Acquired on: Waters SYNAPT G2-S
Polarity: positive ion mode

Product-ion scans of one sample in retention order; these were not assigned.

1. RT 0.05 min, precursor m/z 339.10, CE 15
130.9337 = 29
176.8995 = 86
176.9511 = 32
184.9882 = 42
194.9122 = 45
194.9230 = 34
196.9438 = 51
212.9174 = 32
212.9252 = 48
227.9212 = 66
230.9386 = 67
248.9415 = 71
250.9400 = 52
256.8583 = 44
256.8824 = 28
274.8827 = 45
276.3393 = 100
293.8822 = 38
297.9095 = 28
299.9237 = 93
312.8672 = 28
312.8818 = 48

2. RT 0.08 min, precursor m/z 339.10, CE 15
176.9024 = 100
176.9109 = 35
190.8341 = 31
194.9128 = 96
195.9143 = 48
201.0067 = 49
208.9687 = 33
217.9276 = 29
229.8501 = 37
230.9326 = 99
232.8714 = 41
236.8706 = 44
238.9393 = 28
241.8392 = 29
241.8543 = 44
249.9537 = 31
268.8814 = 28
274.8809 = 29
277.8907 = 36
286.0949 = 37
293.8889 = 28
323.8751 = 47

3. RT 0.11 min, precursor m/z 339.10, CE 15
176.8997 = 84
177.9072 = 34
185.8781 = 32
189.8819 = 34
194.9148 = 100
196.9089 = 47
201.9440 = 26
202.9436 = 35
212.9224 = 61
230.8485 = 31
230.8736 = 28
230.9322 = 82
230.9396 = 31
230.9444 = 26
233.8348 = 31
248.9449 = 41
256.8672 = 42
260.8632 = 26
268.8915 = 36
282.8333 = 31
299.9228 = 34
311.8890 = 38

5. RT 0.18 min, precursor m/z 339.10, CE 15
136.9320 = 30
176.9017 = 85
178.8748 = 31
178.8982 = 60
183.0511 = 32
195.9158 = 35
197.1445 = 57
210.8919 = 37
212.9274 = 100
218.8783 = 30
220.8749 = 61
232.9294 = 29
236.8520 = 33
248.9479 = 81
254.8503 = 33
256.8648 = 59
278.8530 = 34
290.8656 = 30
292.8800 = 29
299.9253 = 34
317.9355 = 29
328.8951 = 32

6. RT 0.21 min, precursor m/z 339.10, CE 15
83.0211 = 21
120.9668 = 34
127.0893 = 22
176.8997 = 34
176.9117 = 71
194.9120 = 100
212.9220 = 93
230.9311 = 46
242.8907 = 21
243.0868 = 26
243.9223 = 24
247.8885 = 29
250.8779 = 42
252.9514 = 21
256.8658 = 35
256.9718 = 50
280.8946 = 23
287.0175 = 25
314.8294 = 23
314.8913 = 26
317.9342 = 44
334.8903 = 34

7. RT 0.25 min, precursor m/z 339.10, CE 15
89.9376 = 41
114.9585 = 41
158.9009 = 37
176.8948 = 51
176.9031 = 54
178.9006 = 34
194.9109 = 45
212.9221 = 46
213.9243 = 34
215.8657 = 37
228.9322 = 34
230.9321 = 84
230.9381 = 35
250.8810 = 38
256.8581 = 100
266.7783 = 40
274.8807 = 34
284.8809 = 39
292.8812 = 65
299.8786 = 47
303.3419 = 39
310.8929 = 38

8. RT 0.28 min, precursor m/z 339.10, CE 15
125.0941 = 35
154.9208 = 44
168.9850 = 32
170.9134 = 45
176.9040 = 46
176.9122 = 46
178.9009 = 57
191.9159 = 31
194.9091 = 93
194.9210 = 67
212.9268 = 65
232.8688 = 43
236.9430 = 34
237.8918 = 39
248.9432 = 56
255.8775 = 66
256.8595 = 100
268.8885 = 41
274.8771 = 66
276.8996 = 31
299.9297 = 82
335.8959 = 40

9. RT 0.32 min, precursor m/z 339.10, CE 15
82.9727 = 21
157.8934 = 40
176.8995 = 61
178.8994 = 28
194.9120 = 48
195.0130 = 26
196.8822 = 23
196.9159 = 23
198.9006 = 29
213.9196 = 31
214.8581 = 47
226.9318 = 44
230.9334 = 100
238.8861 = 30
243.2442 = 25
248.0537 = 45
248.9387 = 59
256.8453 = 23
269.9217 = 32
291.8094 = 25
311.9292 = 35
335.0991 = 23

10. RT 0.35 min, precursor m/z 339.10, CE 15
176.8999 = 66
176.9111 = 86
177.1352 = 29
188.9273 = 35
194.9122 = 100
194.9215 = 41
194.9472 = 61
211.8500 = 35
212.9210 = 51
214.8623 = 44
214.9195 = 30
230.9318 = 59
230.9444 = 30
232.8686 = 47
236.8678 = 33
248.8812 = 43
250.2474 = 49
250.8760 = 55
260.8580 = 37
272.8676 = 32
274.8825 = 43
310.9018 = 54

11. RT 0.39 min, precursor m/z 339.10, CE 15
57.0804 = 36
100.0763 = 38
174.8990 = 77
176.9028 = 100
177.9045 = 55
183.9936 = 38
194.9115 = 66
198.9052 = 45
212.9219 = 60
214.8611 = 43
218.0468 = 36
219.9370 = 49
220.9550 = 48
226.8719 = 44
232.9306 = 38
235.8750 = 38
237.9682 = 54
268.8936 = 35
270.9099 = 40
272.8891 = 39
282.8777 = 35
282.9219 = 34

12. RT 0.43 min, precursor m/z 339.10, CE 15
176.8992 = 89
176.9040 = 49
178.9093 = 63
180.1953 = 51
194.9117 = 65
194.9236 = 81
212.9222 = 76
220.8740 = 50
230.9441 = 100
232.9267 = 45
234.9645 = 45
236.9436 = 50
246.9106 = 42
248.9469 = 49
250.8806 = 50
258.0237 = 45
272.8138 = 51
275.8813 = 41
279.7034 = 69
296.8209 = 62
298.8401 = 44
320.8797 = 69

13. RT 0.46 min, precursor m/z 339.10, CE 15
100.9552 = 25
115.0540 = 31
176.8995 = 92
194.9104 = 55
199.9299 = 33
199.9495 = 28
201.8875 = 24
212.9169 = 32
212.9249 = 72
230.8570 = 25
230.9326 = 100
232.8692 = 28
243.8363 = 32
248.9408 = 35
250.8805 = 58
256.8665 = 36
272.8829 = 44
282.8152 = 44
282.8410 = 33
292.8878 = 32
315.8867 = 26
317.9321 = 26

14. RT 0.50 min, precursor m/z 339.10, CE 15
120.9648 = 32
176.9110 = 31
178.8961 = 31
188.9246 = 24
192.8778 = 43
194.9146 = 100
201.9466 = 24
212.9313 = 36
218.9247 = 29
232.9412 = 36
238.8693 = 34
238.8768 = 30
259.8904 = 27
259.8974 = 22
268.8912 = 31
276.8680 = 60
290.8947 = 34
292.8794 = 32
302.8374 = 31
310.8904 = 22
312.8860 = 51
314.8430 = 23

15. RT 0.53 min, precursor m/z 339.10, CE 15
75.0273 = 35
134.9555 = 41
136.9310 = 44
158.8980 = 44
160.9450 = 47
184.9258 = 36
194.9137 = 65
202.8709 = 36
208.9035 = 53
212.9202 = 97
212.9346 = 84
213.9274 = 47
226.8818 = 35
230.9303 = 43
233.8340 = 34
234.1880 = 34
236.8676 = 40
270.9208 = 42
292.8785 = 49
294.8751 = 100
299.9232 = 52
329.8957 = 35

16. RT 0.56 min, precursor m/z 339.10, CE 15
154.9219 = 34
163.9844 = 43
168.1046 = 31
176.9012 = 34
194.9092 = 68
212.9229 = 47
219.9583 = 32
220.9155 = 35
223.8528 = 51
230.9290 = 40
230.9373 = 100
230.9456 = 52
250.9305 = 37
251.8967 = 32
256.8914 = 32
264.9190 = 38
271.3210 = 51
299.8308 = 34
299.9289 = 34
310.8911 = 32
313.7896 = 52
318.9794 = 36

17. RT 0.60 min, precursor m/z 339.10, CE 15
119.0314 = 69
161.8583 = 34
176.8855 = 34
176.9005 = 33
178.8994 = 44
194.9108 = 37
194.9206 = 68
212.9199 = 100
212.9238 = 49
212.9314 = 43
214.8635 = 37
214.9097 = 65
230.9326 = 86
231.9291 = 33
232.9653 = 50
248.9431 = 66
250.9382 = 66
256.8655 = 35
292.8778 = 47
294.8831 = 35
299.9261 = 62
330.9015 = 34

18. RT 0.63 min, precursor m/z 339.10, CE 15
129.0722 = 100
176.9026 = 49
176.9106 = 58
178.9175 = 41
194.8948 = 42
195.9162 = 47
202.9150 = 48
212.9214 = 80
215.9206 = 43
221.8497 = 49
230.9312 = 59
232.8649 = 58
233.8956 = 43
240.8457 = 41
241.8420 = 58
253.9559 = 64
256.8568 = 59
256.8924 = 40
258.9137 = 41
268.8902 = 60
295.9740 = 45
318.1235 = 61

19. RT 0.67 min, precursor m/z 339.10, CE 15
56.9641 = 32
84.9592 = 36
117.1572 = 25
142.9710 = 24
159.9192 = 25
176.9006 = 100
176.9141 = 43
202.8740 = 24
210.8897 = 29
210.9403 = 40
212.9192 = 40
214.8956 = 26
220.8731 = 38
230.9347 = 43
246.8535 = 33
254.9506 = 25
256.8556 = 35
256.8667 = 52
256.8962 = 31
257.8658 = 26
280.8394 = 24
282.8739 = 61

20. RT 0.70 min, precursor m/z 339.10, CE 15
63.0269 = 33
70.9169 = 32
91.0490 = 31
130.8983 = 31
176.9011 = 90
194.9156 = 42
208.9614 = 40
212.9193 = 53
212.9251 = 73
212.9305 = 40
216.9234 = 36
226.9967 = 35
230.9357 = 97
230.9454 = 45
248.9454 = 100
262.0450 = 41
268.8890 = 60
269.8930 = 41
288.8788 = 46
294.9647 = 73
316.9451 = 33
328.9039 = 42

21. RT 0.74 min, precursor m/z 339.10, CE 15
115.9383 = 36
133.1356 = 32
176.9012 = 94
176.9119 = 42
191.8654 = 41
194.9113 = 50
210.8919 = 41
212.8671 = 56
212.9230 = 100
213.9231 = 46
220.8690 = 64
222.9080 = 50
230.9299 = 33
248.9501 = 45
257.8594 = 41
274.8199 = 44
274.8668 = 39
290.8968 = 55
298.8250 = 32
300.8861 = 36
317.9303 = 35
330.8880 = 42

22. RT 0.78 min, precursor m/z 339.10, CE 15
128.9507 = 39
132.9620 = 38
176.9013 = 100
177.9139 = 27
179.8932 = 28
194.9107 = 36
194.9199 = 30
196.9129 = 34
200.9907 = 28
212.9233 = 33
220.8473 = 48
230.9346 = 89
232.9278 = 32
237.8464 = 33
238.9012 = 33
248.9420 = 42
250.8736 = 29
256.8604 = 54
264.9155 = 33
273.8475 = 27
287.8881 = 28
299.8706 = 28

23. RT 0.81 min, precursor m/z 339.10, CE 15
55.9350 = 66
71.0870 = 49
125.9908 = 29
136.9338 = 34
146.9228 = 49
156.8866 = 31
176.9007 = 39
194.8753 = 33
212.9228 = 40
214.9254 = 36
216.8711 = 31
223.9191 = 32
226.8655 = 34
230.9322 = 94
231.9337 = 43
236.9417 = 34
240.0440 = 30
256.8580 = 100
258.8294 = 31
272.8669 = 71
272.8943 = 64
315.9045 = 30

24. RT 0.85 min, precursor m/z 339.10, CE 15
68.9025 = 43
176.9019 = 70
176.9743 = 61
177.9059 = 81
194.9168 = 94
195.1747 = 54
212.9192 = 80
212.9237 = 100
220.9262 = 49
222.8718 = 58
227.8484 = 47
232.8692 = 46
236.8225 = 58
236.8613 = 69
255.8703 = 65
256.8549 = 62
257.8699 = 47
265.8279 = 46
272.8890 = 78
274.9068 = 59
277.8766 = 51
328.8983 = 46

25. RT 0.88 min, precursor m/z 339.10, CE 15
116.9465 = 32
122.0301 = 21
168.8915 = 21
176.8994 = 100
183.0140 = 21
194.9114 = 44
195.0189 = 20
210.8934 = 25
212.9191 = 47
213.9246 = 38
213.9355 = 24
218.9301 = 52
230.9297 = 26
237.9054 = 23
254.8561 = 23
256.8592 = 30
258.9162 = 20
275.9875 = 20
281.2700 = 29
299.9266 = 38
309.8353 = 21
316.9573 = 20

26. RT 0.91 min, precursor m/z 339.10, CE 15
176.9038 = 71
177.9059 = 29
192.8778 = 43
194.9117 = 41
195.9689 = 28
212.9216 = 100
213.9244 = 46
217.9270 = 48
224.9108 = 28
230.9317 = 76
232.8609 = 37
236.9364 = 34
248.9403 = 55
249.9427 = 28
253.9027 = 36
256.9435 = 40
263.7507 = 28
272.8828 = 44
274.8995 = 29
308.9124 = 32
311.1909 = 28
333.2204 = 43

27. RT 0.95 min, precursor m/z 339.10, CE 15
159.9116 = 41
176.8992 = 100
176.9136 = 71
178.8493 = 41
201.9496 = 63
202.9513 = 43
203.0226 = 37
212.9248 = 60
214.9218 = 53
216.8751 = 40
218.9301 = 44
220.8680 = 85
225.0109 = 59
236.8470 = 60
248.8216 = 57
248.9383 = 71
258.8562 = 44
268.8933 = 39
292.8766 = 41
294.8470 = 43
299.9191 = 48
320.8677 = 37

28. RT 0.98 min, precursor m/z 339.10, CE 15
132.9672 = 52
133.0168 = 37
159.8957 = 32
176.9032 = 66
177.9069 = 33
182.1163 = 41
192.8803 = 33
194.9092 = 59
203.1727 = 33
212.9219 = 100
214.8589 = 35
230.9322 = 49
236.8551 = 45
236.8660 = 35
236.9389 = 40
250.3168 = 34
253.9719 = 50
268.8992 = 33
280.7948 = 59
291.9003 = 59
302.8658 = 34
314.8838 = 41

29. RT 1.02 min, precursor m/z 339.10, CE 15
105.0023 = 60
150.9607 = 58
166.9526 = 97
181.9036 = 75
182.0060 = 72
200.9711 = 73
215.8914 = 60
218.1011 = 62
219.9600 = 100
220.9787 = 77
222.1043 = 62
239.8883 = 83
244.9065 = 60
248.8906 = 60
250.8772 = 77
258.9614 = 70
268.0706 = 62
274.8701 = 92
286.9688 = 100
289.8696 = 67
292.8763 = 67
326.9012 = 88

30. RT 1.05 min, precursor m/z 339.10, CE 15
88.9692 = 35
118.9870 = 53
154.9686 = 25
162.9925 = 41
178.9530 = 26
182.9625 = 57
183.9671 = 42
184.9628 = 58
190.9887 = 89
192.9861 = 34
196.9436 = 47
199.0436 = 26
200.9747 = 53
204.9720 = 24
214.9573 = 24
218.9835 = 60
220.9798 = 100
222.9422 = 64
224.9408 = 69
260.9628 = 35
291.9256 = 32
302.9019 = 32

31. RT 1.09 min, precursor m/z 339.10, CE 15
140.9695 = 48
153.0073 = 47
162.9921 = 45
182.9615 = 67
183.9639 = 33
184.9639 = 66
190.9881 = 100
191.9749 = 35
192.9860 = 62
200.9699 = 38
202.9718 = 93
218.9798 = 33
218.9862 = 36
219.9824 = 64
220.9790 = 66
221.9831 = 33
222.9428 = 42
224.9346 = 39
225.9403 = 43
240.9531 = 48
244.0133 = 35
258.9640 = 47

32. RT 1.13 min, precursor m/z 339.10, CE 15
84.9610 = 52
134.9983 = 46
182.9570 = 54
182.9629 = 76
184.9560 = 67
190.9880 = 70
191.9897 = 64
212.9586 = 38
218.9797 = 100
218.9873 = 52
219.9837 = 97
220.9780 = 79
221.9869 = 38
224.9398 = 80
225.9379 = 78
232.9710 = 78
233.9650 = 55
242.9514 = 81
251.9958 = 48
260.9668 = 72
262.9576 = 41
270.9495 = 39

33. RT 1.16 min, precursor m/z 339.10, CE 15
68.0561 = 12
70.0410 = 12
84.0802 = 23
90.9773 = 30
115.0467 = 12
124.9237 = 18
134.0707 = 15
192.0789 = 12
194.9472 = 13
196.8666 = 100
198.8673 = 40
204.9548 = 23
216.0712 = 18
220.9891 = 24
224.9425 = 14
226.8927 = 18
227.9414 = 12
236.0165 = 17
240.9525 = 14
257.1350 = 13
259.9616 = 24
335.7893 = 12

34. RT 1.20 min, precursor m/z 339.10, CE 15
180.8921 = 16
180.9031 = 26
182.9017 = 5
196.8683 = 100
196.8777 = 54
198.8644 = 23
198.8752 = 10
202.8834 = 3
202.8879 = 4
218.8590 = 7
220.8972 = 2
320.8107 = 3

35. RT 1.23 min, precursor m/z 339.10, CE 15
112.8938 = 4
164.9300 = 9
180.9039 = 32
183.0771 = 4
186.9092 = 5
196.8662 = 15
196.8770 = 100
198.8765 = 9
202.8849 = 31
212.8391 = 10
212.8498 = 21
214.8468 = 4
214.8586 = 3
218.8566 = 9
218.8617 = 8
220.8581 = 10
220.8959 = 7
222.8547 = 5
236.8328 = 8
284.1399 = 4
300.8724 = 5
320.8043 = 15

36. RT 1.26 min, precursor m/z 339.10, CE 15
98.9093 = 18
110.0691 = 16
113.1450 = 17
164.9294 = 48
174.8955 = 24
180.9022 = 100
180.9108 = 22
180.9837 = 19
191.0436 = 45
193.0962 = 31
196.8805 = 76
198.0000 = 16
201.0470 = 16
202.8857 = 98
204.8798 = 32
212.8365 = 17
212.8484 = 18
218.8582 = 30
238.8668 = 18
261.2352 = 26
320.7945 = 21
320.8073 = 69

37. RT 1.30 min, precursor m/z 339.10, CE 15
82.0666 = 51
109.0398 = 60
110.0709 = 68
113.0248 = 68
123.0541 = 57
131.0338 = 52
144.1435 = 60
147.0927 = 75
163.0391 = 54
165.1156 = 51
170.0563 = 56
174.0011 = 65
177.1265 = 54
193.0910 = 60
193.0984 = 100
194.1057 = 68
202.9163 = 57
205.0555 = 54
210.9506 = 56
218.9292 = 73
222.0041 = 48
240.9264 = 54

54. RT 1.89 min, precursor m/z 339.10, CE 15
84.0816 = 57
98.9840 = 91
124.9701 = 43
127.0842 = 86
153.0031 = 48
161.0675 = 49
164.0715 = 100
168.0651 = 72
182.9940 = 52
184.0261 = 48
198.0876 = 48
212.9921 = 48
213.9621 = 44
218.0878 = 52
234.0872 = 51
250.1504 = 47
262.0020 = 49
265.0739 = 43
279.0630 = 43
280.1674 = 52
282.9900 = 42
322.9901 = 43

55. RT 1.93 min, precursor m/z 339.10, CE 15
72.9382 = 12
98.9831 = 22
122.0293 = 11
122.0601 = 93
126.0524 = 11
143.9514 = 11
150.0601 = 29
157.9898 = 15
158.9986 = 16
160.0761 = 13
161.0811 = 19
162.9779 = 12
164.0708 = 100
165.0737 = 13
169.0606 = 22
188.0060 = 12
208.0592 = 13
214.1030 = 12
220.0661 = 15
232.1158 = 11
256.8676 = 13
325.1487 = 11

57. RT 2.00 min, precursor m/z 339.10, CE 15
70.0631 = 9
120.9947 = 9
122.0598 = 26
123.0619 = 7
124.9591 = 12
131.9620 = 6
161.0260 = 7
161.0774 = 6
163.0424 = 6
164.0706 = 100
165.0405 = 9
166.0468 = 11
168.1136 = 6
175.1131 = 8
178.0603 = 8
186.0612 = 8
218.0490 = 7
220.0574 = 6
235.1193 = 8
250.0671 = 8
278.0548 = 6
281.0718 = 8

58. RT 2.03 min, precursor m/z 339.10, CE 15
74.0243 = 4
120.9686 = 5
120.9949 = 4
122.0282 = 6
122.0603 = 44
123.0630 = 4
128.9629 = 4
130.0303 = 10
139.0397 = 5
139.0859 = 5
155.9962 = 5
164.0454 = 6
164.0704 = 100
165.0742 = 14
169.0118 = 4
197.0580 = 5
214.9641 = 5
241.9619 = 4
243.0271 = 6
244.9369 = 6
263.0041 = 6
292.8814 = 5

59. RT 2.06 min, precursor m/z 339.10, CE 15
104.0722 = 3
120.0103 = 3
122.0275 = 5
122.0600 = 45
123.0319 = 3
148.0308 = 4
161.0325 = 3
164.0702 = 100
165.0742 = 13
176.0387 = 5
176.9011 = 6
201.0082 = 4
214.9847 = 3
215.0730 = 3
216.9951 = 4
217.0452 = 3
220.0624 = 13
222.0870 = 3
233.0609 = 3
239.0931 = 4
241.0311 = 6
244.0441 = 3

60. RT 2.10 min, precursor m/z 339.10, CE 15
81.0313 = 8
106.9658 = 7
120.9940 = 5
120.9988 = 9
122.0601 = 34
139.0222 = 5
141.0633 = 4
153.0498 = 6
163.0452 = 4
164.0708 = 100
166.0392 = 8
166.0443 = 4
171.0630 = 7
176.0380 = 7
201.0594 = 9
207.9629 = 5
211.7910 = 5
215.1566 = 5
220.0661 = 13
221.0658 = 5
237.0342 = 7
277.0706 = 6

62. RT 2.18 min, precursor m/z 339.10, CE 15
68.0479 = 51
70.0650 = 34
115.0873 = 27
116.0713 = 32
131.0443 = 22
136.0772 = 23
139.0367 = 38
162.0220 = 33
162.0551 = 26
171.0618 = 57
176.0816 = 23
177.0340 = 27
178.0981 = 100
192.0148 = 23
202.0953 = 39
212.0611 = 29
220.1089 = 32
222.1233 = 23
238.1079 = 24
238.1174 = 78
302.7859 = 29
307.1403 = 23

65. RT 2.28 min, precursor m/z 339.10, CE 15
77.0092 = 32
118.0345 = 42
125.0714 = 41
136.0622 = 45
141.1006 = 30
152.1014 = 26
156.0531 = 55
162.0224 = 100
177.0317 = 26
180.0518 = 26
183.0004 = 56
184.9927 = 34
189.0644 = 57
190.0769 = 30
204.0701 = 39
218.0913 = 27
236.0144 = 35
237.0833 = 32
240.0278 = 27
266.9922 = 27
300.9304 = 26
322.0275 = 64

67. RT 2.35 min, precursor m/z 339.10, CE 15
91.0556 = 39
120.9675 = 42
141.1010 = 60
148.0415 = 58
160.9253 = 40
163.9722 = 61
164.0722 = 54
171.0491 = 91
173.0912 = 53
176.9025 = 47
189.0609 = 69
191.9739 = 44
204.0642 = 57
227.0221 = 47
230.0809 = 53
234.0609 = 52
258.0092 = 46
261.9520 = 100
272.0894 = 49
296.1839 = 49
303.0175 = 42
321.0278 = 39

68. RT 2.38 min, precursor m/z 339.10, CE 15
70.0649 = 64
95.0177 = 55
128.0266 = 54
136.9583 = 69
139.0720 = 89
141.1019 = 70
143.0292 = 66
160.0309 = 61
160.0627 = 77
162.0459 = 57
164.9836 = 79
174.0205 = 54
175.0262 = 61
177.0580 = 69
182.9956 = 70
206.0127 = 72
242.0744 = 85
246.0056 = 60
251.0845 = 71
258.0074 = 63
261.9494 = 100
276.9284 = 58

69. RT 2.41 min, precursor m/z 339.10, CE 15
71.0680 = 70
118.9504 = 43
134.0592 = 41
134.9959 = 57
138.0123 = 72
149.0786 = 65
153.0681 = 44
162.1167 = 70
165.0431 = 41
175.0287 = 42
186.0752 = 51
187.0309 = 63
188.0799 = 52
194.1013 = 41
195.0740 = 43
195.0899 = 57
205.0791 = 100
210.0052 = 52
211.0906 = 79
212.0536 = 57
219.0157 = 71
232.0642 = 58

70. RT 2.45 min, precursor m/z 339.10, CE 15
70.0655 = 56
84.0443 = 59
110.0713 = 85
110.9756 = 77
112.0757 = 81
116.0712 = 80
116.9855 = 71
120.9664 = 56
157.0178 = 71
165.9712 = 79
167.0185 = 68
173.0916 = 76
176.8990 = 100
184.0742 = 83
194.0428 = 60
194.9156 = 59
207.0770 = 64
221.0523 = 64
236.1034 = 93
243.0222 = 57
253.1162 = 69
298.9680 = 56

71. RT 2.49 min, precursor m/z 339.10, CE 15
56.9654 = 26
85.0296 = 21
86.0606 = 23
137.0421 = 28
139.0238 = 25
142.0520 = 51
165.0419 = 65
170.0420 = 21
173.0110 = 24
173.0925 = 24
176.9004 = 45
184.0736 = 41
185.0398 = 27
202.0583 = 38
212.9251 = 28
220.0666 = 25
236.1038 = 100
237.1088 = 21
248.0036 = 21
254.1183 = 21
261.9511 = 46
324.1306 = 36

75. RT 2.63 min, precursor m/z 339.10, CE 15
143.0823 = 38
151.0965 = 18
154.9410 = 20
165.0426 = 100
167.0195 = 24
177.0614 = 38
178.0476 = 23
194.9101 = 16
200.9180 = 21
203.0402 = 18
216.9941 = 18
217.0024 = 20
218.9303 = 37
232.8671 = 39
235.0108 = 34
236.9426 = 16
250.8808 = 27
260.9099 = 23
268.8886 = 54
286.8974 = 15
298.9121 = 18
299.9252 = 16

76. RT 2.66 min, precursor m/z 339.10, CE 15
85.0294 = 20
159.0538 = 24
163.0482 = 51
165.0428 = 100
166.0459 = 32
176.9011 = 23
177.0609 = 22
188.1065 = 29
200.9201 = 52
218.0686 = 26
218.9311 = 75
232.8692 = 51
235.0137 = 28
236.9398 = 32
250.8797 = 57
268.8888 = 56
280.8864 = 30
282.9962 = 23
299.9198 = 27
313.2103 = 24
314.9675 = 26
317.9317 = 21

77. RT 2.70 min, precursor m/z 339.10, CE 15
77.0368 = 14
110.0715 = 20
119.0343 = 16
139.0511 = 23
140.0340 = 22
148.0405 = 25
152.9035 = 14
156.0761 = 18
165.0413 = 100
166.0856 = 14
185.0238 = 14
200.9176 = 26
212.0112 = 13
218.9281 = 44
236.9400 = 25
244.0451 = 15
250.8775 = 14
254.9473 = 19
262.0343 = 14
263.1177 = 14
268.8916 = 44
314.1161 = 15

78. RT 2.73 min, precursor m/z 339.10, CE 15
110.0706 = 38
116.9831 = 30
139.0513 = 100
140.0351 = 66
148.0370 = 56
148.0410 = 92
156.0770 = 28
165.0404 = 99
166.0473 = 37
194.9109 = 33
196.0725 = 36
197.1060 = 28
200.9172 = 39
212.9207 = 36
218.9299 = 43
232.8673 = 75
234.9445 = 32
236.9391 = 93
238.9414 = 34
250.8853 = 46
268.8908 = 75
299.9235 = 32

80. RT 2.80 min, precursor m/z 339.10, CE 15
80.0133 = 5
92.0466 = 7
110.0599 = 4
120.0461 = 7
122.0238 = 6
148.0389 = 100
156.0781 = 5
165.0404 = 5
166.0478 = 14
166.0526 = 5
170.0600 = 6
187.9307 = 6
194.9140 = 7
200.9222 = 6
212.9219 = 8
218.9308 = 5
230.9321 = 7
236.9384 = 11
243.0605 = 11
250.8789 = 7
279.0821 = 6
287.0520 = 5

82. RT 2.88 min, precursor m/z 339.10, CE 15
70.0650 = 20
120.0456 = 23
130.0887 = 17
134.0303 = 14
148.0399 = 100
150.0078 = 15
160.0754 = 14
161.0705 = 51
184.0707 = 22
200.9135 = 21
200.9201 = 14
212.9204 = 21
219.9580 = 14
226.1161 = 16
230.9357 = 13
235.9872 = 14
236.9405 = 40
250.8793 = 20
250.9534 = 14
258.0317 = 14
260.9107 = 14
313.1061 = 17

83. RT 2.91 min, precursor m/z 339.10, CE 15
74.0242 = 86
77.0054 = 47
103.0388 = 62
138.0525 = 38
146.0610 = 42
148.0396 = 39
151.9838 = 100
158.9787 = 42
162.0736 = 45
165.0396 = 58
176.8961 = 50
180.0691 = 50
200.9175 = 40
202.0538 = 81
207.0775 = 59
208.0830 = 38
212.9233 = 63
217.9781 = 42
218.9286 = 70
220.0658 = 43
232.8680 = 43
268.8885 = 41

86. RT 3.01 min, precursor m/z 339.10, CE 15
109.9926 = 48
126.0522 = 61
127.0404 = 64
130.0493 = 59
132.0813 = 51
152.0706 = 49
162.0531 = 83
176.0069 = 48
176.0364 = 80
186.0066 = 51
192.0560 = 47
218.9274 = 68
220.0555 = 51
220.0633 = 100
222.0817 = 54
236.9415 = 81
242.0876 = 79
242.8534 = 52
250.8828 = 50
278.0537 = 75
299.9235 = 80
307.0534 = 56

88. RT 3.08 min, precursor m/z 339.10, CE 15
92.0176 = 33
120.9967 = 50
158.9710 = 28
162.0557 = 25
164.0047 = 24
167.0292 = 29
180.0289 = 27
180.0346 = 57
194.9141 = 32
198.0464 = 30
202.0596 = 26
212.9216 = 36
216.0519 = 100
220.0634 = 46
232.8693 = 32
236.9392 = 28
250.8821 = 32
254.8512 = 26
257.8631 = 25
258.0239 = 27
268.8850 = 29
295.8356 = 25

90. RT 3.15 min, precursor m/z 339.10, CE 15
120.9670 = 20
134.0115 = 16
148.0297 = 16
150.0562 = 28
158.0505 = 19
162.0204 = 22
176.9029 = 51
180.0325 = 74
181.0095 = 19
194.9127 = 17
198.0419 = 71
198.0494 = 19
199.0216 = 16
212.9220 = 20
214.8582 = 15
216.0541 = 100
220.0583 = 18
230.9321 = 22
232.8712 = 30
256.8643 = 20
260.0388 = 24
294.1272 = 15

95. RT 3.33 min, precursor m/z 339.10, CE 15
73.0282 = 5
83.0482 = 6
88.0393 = 6
102.0012 = 5
108.0818 = 7
120.0117 = 11
120.9954 = 27
122.0284 = 20
151.9835 = 10
156.0473 = 6
162.0532 = 7
176.9019 = 5
178.0004 = 10
202.0528 = 77
203.0578 = 5
209.0754 = 6
220.0629 = 100
221.0687 = 9
222.0742 = 6
222.0842 = 5
241.0320 = 12
299.9198 = 4
